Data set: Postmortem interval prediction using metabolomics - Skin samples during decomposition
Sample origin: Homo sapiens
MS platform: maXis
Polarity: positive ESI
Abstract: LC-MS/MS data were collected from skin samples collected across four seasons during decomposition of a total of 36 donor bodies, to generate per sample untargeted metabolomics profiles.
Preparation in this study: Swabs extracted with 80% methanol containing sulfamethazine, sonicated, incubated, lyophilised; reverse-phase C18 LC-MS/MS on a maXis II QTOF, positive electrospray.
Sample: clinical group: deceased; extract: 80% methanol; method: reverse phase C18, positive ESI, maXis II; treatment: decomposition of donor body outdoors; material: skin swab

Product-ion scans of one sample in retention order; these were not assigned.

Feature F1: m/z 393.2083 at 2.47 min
Large at m/z 393.204.
Small at m/z 149.016,175.059,189.039,195.071,227.125,230.137,233.078,267.044,305.108,316.071,373.048,391.125,391.162.

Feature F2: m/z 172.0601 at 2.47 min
Large at m/z 107.080,150.007,153.089,172.057.
Small at m/z 113.055,127.030,131.075,137.083,143.113,149.987,153.070,155.109.

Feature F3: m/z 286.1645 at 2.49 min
Large at m/z 172.061,286.161.
Small at m/z 128.069,142.085,147.079,172.013,173.044,173.064,188.068,213.112,240.159,268.160,269.136,284.159.

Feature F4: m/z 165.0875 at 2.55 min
Large at m/z 165.085.
Small at m/z 84.966,105.031,107.013,109.104,118.992,119.048,121.061,143.998,145.034,160.894,163.028.

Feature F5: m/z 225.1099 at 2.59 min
Large at m/z 119.033,121.098,130.088,139.033,141.957,143.094,167.108,178.052,179.101,207.085,207.103,207.145,209.153,223.095.

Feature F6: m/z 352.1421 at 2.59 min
Large at m/z 99.049,109.062,125.092,141.097,152.084,163.074,175.079,239.091,243.103,275.094,291.125,302.094,335.078,335.169.

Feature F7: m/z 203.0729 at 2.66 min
Large at m/z 109.068,119.042,146.956,158.963,160.057,167.112,181.012,184.118,186.114.

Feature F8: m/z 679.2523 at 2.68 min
Large at m/z 337.103,365.137,366.135.
Small at m/z 181.049,193.131,243.069,303.093,338.099,340.132,365.052,367.160,369.198,385.193,406.166.

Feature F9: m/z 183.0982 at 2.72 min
Large at m/z 183.096.
Small at m/z 107.080,115.021,124.969,125.061,141.961,156.968,159.957,165.090,181.130.

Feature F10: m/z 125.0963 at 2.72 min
Large at m/z 107.083,108.089,125.095.
Small at m/z 83.052,84.963,97.104.

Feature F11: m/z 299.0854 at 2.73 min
Large at m/z 135.045,181.047,195.102,213.046,238.073,247.072,255.092,281.102,281.136,281.208,283.158,297.125,297.172,297.215.

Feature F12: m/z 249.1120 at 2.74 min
Large at m/z 95.047,105.026,149.097,159.079,167.039,173.083,185.118,187.074,187.149,191.071,202.050,203.059,229.061,231.114.

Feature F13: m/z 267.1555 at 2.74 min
Large at m/z 249.111,267.155.
Small at m/z 105.076,126.089,127.078,157.067,163.145,189.129,190.072,209.115,249.067,249.146,250.112,251.113.

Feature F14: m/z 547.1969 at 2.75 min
Large at m/z 337.106,338.113.
Small at m/z 95.025,179.080,181.089,222.120,233.072,234.076,257.172,284.142,337.018,338.867,339.126,545.177.

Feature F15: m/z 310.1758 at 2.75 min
Large at m/z 101.061,112.088,138.094,153.094,159.120,167.071,181.048,189.129,195.148,212.090,250.097,263.154,266.079,293.146.

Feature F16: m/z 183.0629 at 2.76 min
Large at m/z 159.969,183.063.
Small at m/z 87.037,91.053,97.067,109.056,119.087,123.053,148.951,165.092,177.985.

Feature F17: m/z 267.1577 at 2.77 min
Large at m/z 267.154.
Small at m/z 141.062,149.007,151.109,167.069,169.080,201.038,204.075,249.072,249.109,249.141,250.113,251.197,265.154.

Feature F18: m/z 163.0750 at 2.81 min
Large at m/z 163.073.
Small at m/z 89.050,104.986,105.012,105.039,123.052,151.145.

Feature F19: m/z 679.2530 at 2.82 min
Large at m/z 337.101,365.135.
Small at m/z 123.053,243.093,249.092,267.127,335.147,338.066,338.107,351.185,363.190,365.201,366.141,367.124.

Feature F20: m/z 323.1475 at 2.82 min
Large at m/z 95.057,123.081,139.080,191.140,201.068,205.080,215.022,247.008,249.063,263.077,265.118,271.097,283.266,321.164.

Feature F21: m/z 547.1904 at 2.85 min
Large at m/z 337.102.
Small at m/z 89.060,133.087,177.072,177.111,221.136,233.076,239.132,239.147,266.169,338.110,397.233,503.307,545.191.

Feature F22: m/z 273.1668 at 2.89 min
Large at m/z 273.166.
Small at m/z 93.073,95.089,149.094,169.068,169.107,182.125,193.073,193.103,228.178,237.153,245.071,256.164,257.086.

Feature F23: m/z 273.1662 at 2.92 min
Large at m/z 273.165.
Small at m/z 139.021,149.054,153.129,159.101,163.084,169.051,184.097,203.016,237.083,253.149,255.130,257.119,257.142.

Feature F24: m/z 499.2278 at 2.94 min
Large at m/z 337.104.
Small at m/z 181.049,185.115,237.106,239.078,251.097,261.114,267.135,267.161,268.149,283.119,337.005,338.110,343.102.

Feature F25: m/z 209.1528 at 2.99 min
Large at m/z 105.033,149.055,184.034,191.141.
Small at m/z 95.081,99.036,133.074,151.112,157.082,175.101,177.063,181.088,183.966,190.125.

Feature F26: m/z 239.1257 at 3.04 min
Large at m/z 163.072,177.055,239.122.
Small at m/z 117.090,129.092,147.047,163.035,184.081,191.027,205.125,221.086,221.122,223.131,230.120.

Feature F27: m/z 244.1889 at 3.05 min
Large at m/z 198.188,244.188.
Small at m/z 111.077,119.087,150.055,180.172,197.103,199.188,207.115,207.141,208.146,221.081,225.147,226.186.

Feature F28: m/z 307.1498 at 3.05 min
Large at m/z 307.153.
Small at m/z 103.021,109.066,164.073,168.064,201.157,211.071,229.119,236.119,260.063,288.005,289.154,305.132,305.238.

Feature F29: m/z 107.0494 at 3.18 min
Large at m/z 107.047.
Small at m/z 107.531.

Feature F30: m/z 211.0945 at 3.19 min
Large at m/z 105.031,149.061,211.093.
Small at m/z 143.996,149.017,150.068,153.076,164.114,165.124,167.105,182.121,193.085,194.117,200.107.

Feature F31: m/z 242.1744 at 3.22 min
Large at m/z 242.173.
Small at m/z 107.078,151.019,159.087,165.109,177.037,181.078,182.123,182.147,183.145,196.149,198.194,223.127,225.138.

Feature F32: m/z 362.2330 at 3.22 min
Large at m/z 163.068,362.230.
Small at m/z 105.034,164.071,172.137,181.050,199.136,241.085,257.090,263.203,271.074,274.134,300.177,313.104.

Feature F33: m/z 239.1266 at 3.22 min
Large at m/z 105.036,107.050,117.079,134.099,163.077,164.068,179.093,207.133,220.117,222.122.
Small at m/z 86.094,163.011,223.164,227.069.

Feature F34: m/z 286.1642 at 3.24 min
Large at m/z 107.083,116.073,163.075,174.101,193.095,196.169,208.122,240.161,241.160,267.201,268.134,269.167,270.167,286.161.

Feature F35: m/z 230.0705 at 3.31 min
Large at m/z 105.031,149.046,149.062,150.063,174.125,212.105,230.074.
Small at m/z 109.054,151.075,154.119,163.032,167.098,185.105,211.207.

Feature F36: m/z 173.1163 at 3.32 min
Large at m/z 109.105,155.104,173.115.
Small at m/z 79.049,97.067,105.038,107.091,109.084,119.089,137.092,143.067,155.075,158.105,161.068.

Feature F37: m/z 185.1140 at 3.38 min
Large at m/z 185.113.
Small at m/z 107.092,127.099,138.100,153.058,161.093,163.116,166.112,167.070,167.136,168.139,174.065,181.112.

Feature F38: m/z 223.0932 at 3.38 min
Large at m/z 95.090,97.026,104.994,119.077,125.101,149.036,159.064,163.114,165.131,167.102,177.060,181.032,191.070,207.138.

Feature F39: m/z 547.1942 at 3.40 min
Large at m/z 337.103.
Small at m/z 87.045,161.043,214.091,233.077,234.087,291.153,335.144,335.171,337.016,338.046,338.109,339.057,339.103.

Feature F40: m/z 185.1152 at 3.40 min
Large at m/z 185.114.
Small at m/z 100.948,144.128,149.116,163.108,166.129,167.099,167.146.

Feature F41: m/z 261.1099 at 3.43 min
Large at m/z 90.061,149.051,161.098,163.022,163.148,195.110,198.179,227.125,241.050,242.210,243.173,245.101,248.133,259.113.

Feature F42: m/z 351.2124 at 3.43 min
Large at m/z 351.208.
Small at m/z 115.961,146.100,167.054,183.108,195.145,197.088,221.106,235.101,237.102,251.073,333.185,349.164,349.204.

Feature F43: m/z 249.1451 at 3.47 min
Large at m/z 249.145.
Small at m/z 98.105,116.070,129.039,189.110,201.053,215.131,215.154,223.008,229.097,229.136,230.144,231.154,233.184.

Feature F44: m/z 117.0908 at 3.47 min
Large at m/z 117.091.
Small at m/z 89.059.

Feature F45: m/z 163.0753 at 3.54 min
Large at m/z 105.036,163.073.
Small at m/z 89.048,107.073,120.092,131.044,160.017.

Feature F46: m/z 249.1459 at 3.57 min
Large at m/z 249.144.
Small at m/z 111.075,115.061,125.107,135.083,139.116,141.059,191.101,197.123,203.078,213.116,215.152,230.137,234.113.

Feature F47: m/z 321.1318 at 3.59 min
Large at m/z 321.132.
Small at m/z 105.040,105.071,118.070,145.065,153.091,204.117,221.153,267.173,284.200,293.107,302.220,319.154,319.225.

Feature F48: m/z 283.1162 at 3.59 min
Large at m/z 107.051,189.125,263.236.
Small at m/z 107.027,108.051,111.083,113.134,123.071,160.073,193.128,213.189,221.106,243.234,265.249.

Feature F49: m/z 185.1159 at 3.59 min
Large at m/z 185.112.
Small at m/z 85.024,94.083,124.108,137.099,146.961,163.085,163.114,164.116,166.093,167.108,167.878,181.129.

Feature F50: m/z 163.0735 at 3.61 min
Large at m/z 91.057,105.035.
Small at m/z 105.072.

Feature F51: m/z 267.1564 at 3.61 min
Large at m/z 267.154.
Small at m/z 117.052,123.080,125.982,189.127,191.107,209.117,215.026,223.128,248.133,248.165,249.100,250.134,265.109.

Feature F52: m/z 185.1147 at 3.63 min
Large at m/z 163.115,185.114.
Small at m/z 127.002,127.103,141.135,145.101,162.080,167.143,169.121,170.058.

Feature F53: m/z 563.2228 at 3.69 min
Large at m/z 249.109,337.103.
Small at m/z 207.103,233.076,236.146,250.112,250.158,317.060,336.242,337.188,338.105,351.183,365.136,366.135.

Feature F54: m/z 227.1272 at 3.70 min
Large at m/z 149.059,211.103,227.124.
Small at m/z 107.079,127.145,135.088,139.111,148.120,163.100,173.138,206.039,210.155,211.082,215.021.

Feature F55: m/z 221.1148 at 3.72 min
Large at m/z 221.114.
Small at m/z 160.047,176.078,185.119,203.092,205.233,205.759.

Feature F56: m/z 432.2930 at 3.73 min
Large at m/z 233.080,432.291.
Small at m/z 85.945,146.079,204.089,228.159,245.126,246.176,249.112,261.100,287.146,319.194,342.997,430.279.

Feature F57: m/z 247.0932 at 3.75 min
Large at m/z 213.151,247.092.
Small at m/z 105.035,165.060,186.018,187.078,203.139,207.064,211.064,211.112,213.089,220.106,231.185,245.221.

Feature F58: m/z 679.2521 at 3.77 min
Large at m/z 337.105,365.134,366.139.
Small at m/z 95.046,175.076,177.093,335.181,337.043,337.200,338.106,351.213,365.043,367.138,367.199.

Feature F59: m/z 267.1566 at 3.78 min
Large at m/z 267.155.
Small at m/z 91.053,192.065,193.110,193.144,223.098,223.119,223.207,233.170,241.042,249.152,250.150,251.209,257.255.

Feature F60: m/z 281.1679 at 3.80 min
Large at m/z 99.045,139.107,153.132,159.070,166.084,177.094,179.109,193.152,195.097,221.072,236.158,257.073,263.127,263.154.

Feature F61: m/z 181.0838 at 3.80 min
Large at m/z 181.081.
Small at m/z 96.965,96.988,99.028,99.041,122.075,135.052,159.959,163.073,163.131.

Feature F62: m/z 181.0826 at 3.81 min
Large at m/z 99.047,119.050,123.048,163.076,163.112,163.138,165.092.
Small at m/z 142.837.

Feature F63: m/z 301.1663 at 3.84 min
Large at m/z 225.123,283.147,284.160.
Small at m/z 93.067,109.019,137.046,161.098,189.091,193.123,197.111,243.119,266.189,284.084,299.098.

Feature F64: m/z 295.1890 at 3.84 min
Large at m/z 86.064,133.066,149.090,163.114,209.052,209.120,210.112,271.070,277.144,277.177,277.220,278.169,278.209,293.172.

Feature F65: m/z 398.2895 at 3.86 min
Large at m/z 112.076,157.122,168.167,189.114,196.156,211.138,214.139,275.149,284.146,284.185,363.213,380.216,396.232,396.273.

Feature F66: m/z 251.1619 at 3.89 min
Large at m/z 251.162.
Small at m/z 108.092,137.098,150.054,165.054,166.089,217.179,219.052,232.178,233.073,247.074.

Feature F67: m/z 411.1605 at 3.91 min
Large at m/z 411.162.
Small at m/z 149.094,151.071,181.124,185.127,225.119,231.097,252.133,291.127,292.129,351.144,409.162,409.213,409.253.

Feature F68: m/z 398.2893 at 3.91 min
Large at m/z 398.290.
Small at m/z 112.067,181.016,196.156,212.170,259.131,265.089,270.201,276.126,284.185,285.186,380.270,396.204,396.273.

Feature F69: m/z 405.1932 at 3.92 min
Large at m/z 233.072,250.067,261.137,386.244,387.217,388.182,403.191,405.198.
Small at m/z 95.086,135.035,149.062,227.121,274.174,351.219.

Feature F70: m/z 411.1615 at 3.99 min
Large at m/z 351.137,409.242,411.159.
Small at m/z 88.046,149.094,185.057,273.187,291.114,295.144,352.139,373.228,377.155,393.212,409.192.

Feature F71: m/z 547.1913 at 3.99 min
Large at m/z 337.102,338.107.
Small at m/z 233.044,233.076,261.102,296.183,307.151,309.102,309.197,311.251,337.032,393.171,544.277,545.294.

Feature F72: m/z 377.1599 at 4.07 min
Large at m/z 147.111,191.058,209.068,258.103,295.082,296.097,305.217,313.097,375.177.
Small at m/z 149.035,163.072,215.005,229.157,375.134.

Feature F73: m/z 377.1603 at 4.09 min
Large at m/z 258.100,295.085.
Small at m/z 105.031,160.990,179.003,197.010,197.086,215.024,259.104,260.102,277.069,296.088,313.094,314.092.

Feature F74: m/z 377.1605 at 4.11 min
Large at m/z 258.101.
Small at m/z 105.032,160.991,179.003,197.009,197.081,206.090,215.013,259.103,260.091,277.073,279.120,295.082,313.095.

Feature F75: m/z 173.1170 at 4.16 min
Large at m/z 109.100,155.102,173.115.
Small at m/z 95.080,105.073,119.083,132.107,133.101,137.087,139.143,155.070.

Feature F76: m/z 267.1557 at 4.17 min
Large at m/z 267.156.
Small at m/z 166.110,191.143,193.095,203.169,220.115,231.110,236.152,237.138,248.134,249.156,249.188,251.158,251.199.

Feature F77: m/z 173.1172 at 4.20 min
Large at m/z 109.105,119.086.

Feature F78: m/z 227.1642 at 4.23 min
Large at m/z 95.048,149.057,167.130,185.150,209.104,209.150,211.098.
Small at m/z 109.034,109.101,123.083,143.105,165.135,191.146,207.059.

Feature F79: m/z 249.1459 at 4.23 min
Large at m/z 173.096,177.084,178.989,181.150,204.123,205.102,209.091,213.115,215.030,231.047,232.140,247.130.

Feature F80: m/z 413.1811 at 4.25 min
Large at m/z 117.070,125.099,149.059,175.114,189.109,193.084,203.084,235.138,247.123,307.118,387.180,411.175,411.198,411.240.

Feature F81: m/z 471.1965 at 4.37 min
Large at m/z 233.075,261.109.
Small at m/z 159.085,181.131,229.152,233.020,234.080,259.068,259.092,260.096,262.111,263.114,469.263,471.194.

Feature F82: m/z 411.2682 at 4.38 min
Large at m/z 226.178,284.184,409.255,411.270.
Small at m/z 180.178,185.081,227.183,251.168,259.124,266.171,267.084,277.143,393.238,409.212.

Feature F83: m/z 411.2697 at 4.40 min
Large at m/z 226.181,411.272.
Small at m/z 180.174,227.184,247.092,259.132,270.113,284.146,284.184,285.187,309.264,409.184,409.226,409.305.

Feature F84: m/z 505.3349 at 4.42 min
Large at m/z 233.081,267.155,505.331.
Small at m/z 227.126,257.144,283.165,293.170,294.174,462.685,471.262,503.221,503.260,503.296,503.328.

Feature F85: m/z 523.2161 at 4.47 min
Large at m/z 523.217.
Small at m/z 117.074,201.126,202.135,261.113,283.115,403.170,463.189,464.182,503.344,520.322,521.130,521.240,521.329.

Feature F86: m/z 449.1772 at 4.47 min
Large at m/z 449.178.
Small at m/z 135.085,139.116,191.109,217.129,248.106,261.116,266.143,287.070,294.137,301.186,333.089,447.171,447.211.

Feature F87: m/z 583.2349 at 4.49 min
Large at m/z 463.192,523.209,583.234.
Small at m/z 183.113,201.123,267.149,337.106,343.149,403.165,464.180,524.210,525.224,581.237,581.361.

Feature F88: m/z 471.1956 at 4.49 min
Large at m/z 233.076,261.108,469.243.
Small at m/z 101.066,123.071,179.123,227.122,234.078,260.089,262.108,337.097,371.205,452.302,469.321.

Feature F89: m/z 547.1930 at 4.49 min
Large at m/z 233.078,337.104.
Small at m/z 127.114,177.079,213.109,234.076,236.155,262.116,307.164,335.176,336.992,337.018,338.104,545.354.

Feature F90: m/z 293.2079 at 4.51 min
Large at m/z 111.078,121.097,160.992,163.114,223.135,233.104,246.071,275.192,276.166,277.185,277.216,289.125,291.170,293.204.

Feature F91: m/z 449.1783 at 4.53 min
Large at m/z 449.177.
Small at m/z 213.147,229.064,230.072,259.143,261.106,264.032,287.144,309.149,333.090,429.250,447.202,447.236,447.280.
